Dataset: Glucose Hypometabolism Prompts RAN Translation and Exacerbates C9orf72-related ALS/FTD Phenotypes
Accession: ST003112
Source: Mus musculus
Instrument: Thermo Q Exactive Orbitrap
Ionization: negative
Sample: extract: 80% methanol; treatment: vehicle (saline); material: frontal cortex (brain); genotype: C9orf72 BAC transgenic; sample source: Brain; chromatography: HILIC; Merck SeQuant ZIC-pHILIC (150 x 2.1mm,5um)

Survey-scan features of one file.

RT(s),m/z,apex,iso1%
531,126.019,1.6e5,-
531,336.057,6.4e4,-
531,125.900,4.7e4,-
531,241.080,2.5e4,-
531,318.046,2.0e4,-
531,141.067,1.8e4,-
531,171.041,1.7e4,-
532,192.033,9.8e4,-
532,242.043,4.1e4,-
532,317.995,3.0e4,-
532,268.049,1.9e4,-
532,201.113,1.7e4,-
533,132.066,2.8e4,-
534,311.062,3.9e4,-
534,229.000,2.3e4,-
534,125.047,1.9e4,-
534,138.023,1.8e4,-
534,266.015,1.6e4,-
536,365.085,4.0e4,-
536,138.056,2.0e4,-
536,127.998,1.7e4,-
536,118.030,1.6e4,-
537,389.049,1.8e5,12
537,228.000,1.1e5,-
537,350.109,9.4e4,22
537,216.013,8.2e4,-
537,376.064,7.2e4,-
537,349.028,6.6e4,-
537,393.032,6.3e4,-
537,125.900,5.2e4,-
537,157.014,5.1e4,-
537,110.985,4.5e4,-
537,323.065,4.3e4,-
537,116.928,4.1e4,-
537,395.046,3.8e4,-
537,253.009,3.0e4,-
537,423.054,2.5e4,-
537,343.011,2.3e4,-
537,152.996,2.1e4,-
537,189.031,2.1e4,-
537,218.030,1.9e4,-
538,436.964,2.4e5,18
538,267.025,2.1e5,-
538,375.033,6.2e4,-
538,201.004,3.7e4,-
538,371.051,3.2e4,-
538,514.941,3.0e4,-
538,288.996,3.0e4,-
538,163.003,2.7e4,-
538,100.012,1.9e4,-
540,168.078,5.9e4,-
540,372.970,2.1e4,-
541,157.036,2.2e5,-
541,173.093,2.1e5,10
541,124.986,6.3e4,-
541,255.096,2.4e4,-
541,345.014,2.3e4,-
541,179.045,2.1e4,-
541,97.029,1.6e4,-
542,329.018,8.2e4,-
542,367.100,6.7e4,-
542,363.023,4.3e4,-
542,141.011,2.7e4,-
542,134.865,2.2e4,-
542,381.067,2.0e4,-
542,192.066,1.8e4,-
542,103.003,1.8e4,-
543,122.025,1.4e5,-
543,89.022,1.2e5,-
543,315.039,3.1e4,-
543,271.105,2.9e4,-
543,112.922,2.5e4,-
543,176.035,1.7e4,-
543,185.056,1.6e4,-
545,155.046,1.6e5,-
545,125.028,6.8e4,-
545,173.082,5.3e4,-
545,285.045,3.9e4,-
545,125.044,2.3e4,-
545,159.102,2.1e4,-
545,141.061,1.7e4,-
546,241.093,6.0e4,-
546,316.034,5.4e4,26
546,141.022,3.1e4,-
546,149.944,2.9e4,-
546,463.012,2.3e4,-
547,307.070,2.1e5,13
547,217.048,1.8e5,7
547,125.991,1.4e5,-
547,300.953,1.3e5,-
547,299.955,1.3e5,22
547,206.994,7.9e4,-
547,79.957,4.2e4,-
547,239.040,3.5e4,-
547,272.972,3.1e4,-
547,244.067,3.1e4,-
547,114.031,2.6e4,-
549,315.003,7.9e4,-
549,335.065,4.5e4,-
549,106.981,4.3e4,-
549,283.035,3.5e4,-
549,358.923,2.5e4,-
549,141.012,2.3e4,-
549,140.972,1.5e4,-
550,454.911,8.4e4,25
550,202.968,5.2e4,-
550,201.088,2.1e4,-
551,203.023,4.4e4,-
551,141.011,2.8e4,-
551,406.902,2.1e4,-
551,185.118,2.0e4,-
551,321.043,1.6e4,-
552,135.031,4.5e4,-
552,125.900,4.4e4,-
552,159.030,3.0e4,-
552,418.901,2.0e4,-
552,465.117,1.6e4,-
554,383.114,1.7e5,13
554,365.075,9.9e4,-
554,181.009,5.6e4,-
554,209.066,4.1e4,-
554,263.012,3.3e4,-
554,158.989,2.0e4,-
554,328.984,2.0e4,-
554,205.071,1.8e4,-
555,127.076,6.4e4,-
555,381.009,4.0e4,-
555,387.026,3.2e4,-
555,336.964,1.9e4,-
555,166.014,1.7e4,-
555,291.027,1.6e4,-
556,116.972,5.4e4,-
556,243.027,3.1e4,-
556,363.093,2.9e4,-
556,204.970,2.1e4,-
556,251.041,2.1e4,-
556,118.969,2.0e4,-
558,267.072,9.4e4,-
558,336.898,5.1e4,-
558,246.981,4.0e4,-
558,340.924,3.8e4,-
558,119.030,2.8e4,-
558,245.043,2.4e4,-
558,178.972,1.6e4,-
559,154.947,1.6e5,-
559,310.902,7.9e4,30
559,209.934,5.0e4,-
559,328.964,4.8e4,-
559,125.900,4.3e4,-
559,254.961,3.8e4,-
559,276.931,3.5e4,-
559,258.921,3.1e4,-
559,217.836,2.4e4,-
559,346.974,2.3e4,-
559,119.069,2.2e4,-
559,378.847,2.1e4,-
559,155.008,2.0e4,-
559,95.980,2.0e4,-
559,262.955,1.6e4,-
560,286.912,1.6e5,-
560,300.870,5.4e4,-
560,119.039,4.8e4,-
560,234.976,4.7e4,-
560,272.883,4.5e4,-
560,205.083,3.5e4,-
560,234.921,3.1e4,-
560,188.905,3.0e4,-
560,170.833,2.7e4,-
560,287.911,2.6e4,-
560,316.739,2.4e4,-
560,391.908,2.1e4,-
560,290.088,1.8e4,-
560,117.039,1.7e4,-
562,89.027,8.6e4,-
562,381.031,8.2e4,-
562,288.909,6.9e4,-
562,440.946,6.1e4,-
562,215.837,6.0e4,-
562,292.891,4.4e4,-
562,119.038,4.4e4,-
562,233.924,4.3e4,-
562,132.982,4.3e4,-
562,250.986,3.2e4,-
562,224.803,3.0e4,-
562,364.889,2.4e4,-
562,389.985,2.4e4,-
562,212.834,2.2e4,-
562,211.931,1.9e4,-
562,284.974,1.8e4,-
562,178.051,1.6e4,-
563,210.931,1.8e5,-
563,318.932,1.7e5,-
563,194.906,1.6e5,-
563,292.946,8.3e4,-
563,442.962,6.9e4,-
563,234.999,4.4e4,-
563,253.093,4.3e4,-
563,300.921,4.2e4,-
563,139.007,3.1e4,-
563,195.906,3.0e4,-
563,226.801,2.6e4,-
563,214.833,2.4e4,-
563,131.023,1.8e4,-
563,214.968,1.7e4,-
563,198.954,1.6e4,-
563,124.051,1.5e4,-
564,173.957,2.3e5,15
564,161.009,1.4e5,-
564,383.046,1.4e5,14
564,404.938,9.7e4,-
564,364.984,8.1e4,-
564,390.981,6.5e4,-
564,401.057,6.0e4,-
564,431.104,3.7e4,-
564,382.995,3.7e4,-
564,447.971,3.5e4,-
564,362.969,2.6e4,-
564,310.956,2.2e4,-
564,236.992,2.2e4,-
564,429.088,1.7e4,-
564,155.947,1.6e4,-
564,229.071,1.6e4,-
565,174.954,1.7e5,-
565,122.025,1.4e5,-
565,327.012,8.5e4,-
565,233.978,7.1e4,20
565,369.993,4.2e4,-
565,372.970,4.0e4,-
565,237.950,2.4e4,-
565,292.031,1.8e4,-
565,169.050,1.8e4,-
567,275.054,1.8e5,-
567,393.080,1.5e5,-
567,398.119,9.5e4,-
567,277.051,6.6e4,-
567,128.010,3.2e4,-
567,302.000,2.9e4,-
567,172.061,2.4e4,-
567,388.056,2.2e4,-
567,344.038,2.1e4,-
567,279.098,2.1e4,-
567,157.025,1.9e4,-
567,127.998,1.7e4,-
568,149.045,2.0e5,-
568,217.083,1.6e5,-
568,302.072,1.6e5,-
568,221.066,8.9e4,-
568,164.039,8.4e4,-
568,253.009,6.0e4,-
568,469.168,5.7e4,-
568,338.099,2.2e4,-
568,185.056,1.8e4,-
568,145.087,1.7e4,-
568,203.056,1.7e4,-
569,573.219,8.4e4,26
569,145.062,7.9e4,-
569,347.025,6.8e4,-
569,241.094,5.6e4,-
569,270.046,3.0e4,-
569,420.031,2.8e4,-
569,305.995,2.6e4,-
569,400.098,2.1e4,-
569,128.073,1.6e4,-
569,187.072,1.6e4,-
570,175.072,1.7e5,-
570,122.025,1.4e5,-
570,210.983,1.4e5,-
570,421.028,8.0e4,-
570,127.003,7.4e4,-
570,540.216,6.7e4,-
570,320.062,6.0e4,-
570,232.094,5.3e4,-
570,157.006,4.7e4,-
570,286.069,3.3e4,-
570,215.033,3.0e4,-
570,797.318,2.8e4,-
570,361.125,2.4e4,-
570,172.992,2.4e4,-
570,133.052,2.3e4,-
570,163.015,1.8e4,-
570,159.102,1.7e4,-
571,302.101,1.9e5,-
571,169.098,1.4e5,-
571,324.057,1.3e5,-
571,644.267,9.4e4,-
571,171.006,8.4e4,-
571,125.900,8.3e4,-
571,775.336,7.8e4,-
571,318.096,7.3e4,-
571,306.046,5.8e4,-
571,338.120,5.1e4,-
571,346.127,4.7e4,-
571,671.285,4.5e4,-
571,413.131,4.4e4,-
571,223.039,3.3e4,-
571,215.039,3.2e4,-
571,209.989,2.9e4,-
571,802.354,2.9e4,-
571,391.020,2.5e4,-
571,201.124,2.4e4,-
571,203.103,2.4e4,-
571,100.012,2.2e4,-
571,175.061,2.2e4,-
571,306.024,1.6e4,-
573,304.027,2.0e5,-
573,294.069,7.5e4,-
573,173.045,4.2e4,-
573,431.141,4.2e4,-
573,364.052,2.7e4,-
573,378.134,2.3e4,-
573,180.030,2.2e4,-
573,118.014,2.2e4,-
573,79.031,2.2e4,-
573,175.013,2.0e4,-
573,227.201,1.9e4,-
574,292.072,1.8e5,-
574,370.146,1.4e5,-
574,130.055,9.5e4,-
574,304.068,5.0e4,-
574,177.034,5.0e4,-
574,284.267,2.7e4,-
574,113.061,2.6e4,-
574,176.035,2.4e4,-
574,158.126,2.3e4,-
575,122.025,1.5e5,-
575,342.054,1.3e5,-
575,518.234,1.3e5,20
575,237.124,7.6e4,-
575,780.373,7.4e4,-
575,911.442,5.2e4,-
575,150.002,3.6e4,-
575,245.043,3.3e4,-
575,150.056,3.0e4,-
575,322.078,2.6e4,-
575,138.031,2.5e4,-
575,273.109,2.0e4,-
575,284.110,2.0e4,-
575,192.066,2.0e4,-
575,148.044,1.8e4,-
576,649.303,2.4e5,24
576,169.087,8.5e4,-
576,322.089,8.0e4,-
576,359.099,4.2e4,-
576,171.077,3.6e4,-
576,295.996,2.7e4,-
576,205.071,2.0e4,-
576,211.097,2.0e4,-
577,130.100,2.0e5,-
577,130.071,8.0e4,-
577,321.105,6.8e4,-
577,310.125,6.3e4,-
577,162.041,3.3e4,-
577,299.105,3.2e4,-
577,131.054,3.2e4,-
577,215.092,2.8e4,-
577,244.119,2.4e4,-
577,157.062,2.2e4,-
577,228.030,2.2e4,-
579,523.270,2.6e5,23
579,226.050,1.2e5,-
579,916.478,7.7e4,-
579,125.900,5.8e4,-
579,125.045,3.1e4,-
579,690.316,2.6e4,-
580,785.408,2.3e5,35
580,297.108,1.2e5,-
580,168.036,9.6e4,-
580,262.128,8.0e4,-
580,97.028,6.8e4,-
580,119.039,3.2e4,-
580,207.030,2.2e4,-
580,159.077,2.2e4,-
581,211.083,1.5e5,-
581,88.019,1.3e5,-
581,88.063,1.1e5,-
581,293.997,9.6e4,-
581,288.051,7.9e4,-
581,228.039,7.1e4,-
581,220.093,5.4e4,-
581,228.064,4.5e4,-
581,304.981,4.2e4,-
581,272.074,3.1e4,-
581,88.045,2.7e4,-
581,250.056,2.2e4,-
582,88.038,2.0e5,-
582,152.044,1.5e5,-
582,187.097,1.3e5,-
582,299.087,8.1e4,-
582,341.150,6.5e4,-
582,273.120,4.9e4,-
582,213.068,4.3e4,-
582,101.061,4.2e4,-
582,807.390,3.0e4,-
582,152.071,2.8e4,-
582,208.993,2.4e4,-
582,223.082,1.8e4,-
582,135.020,1.7e4,-
583,284.117,1.0e5,-
583,118.918,5.9e4,-
583,279.035,4.5e4,-
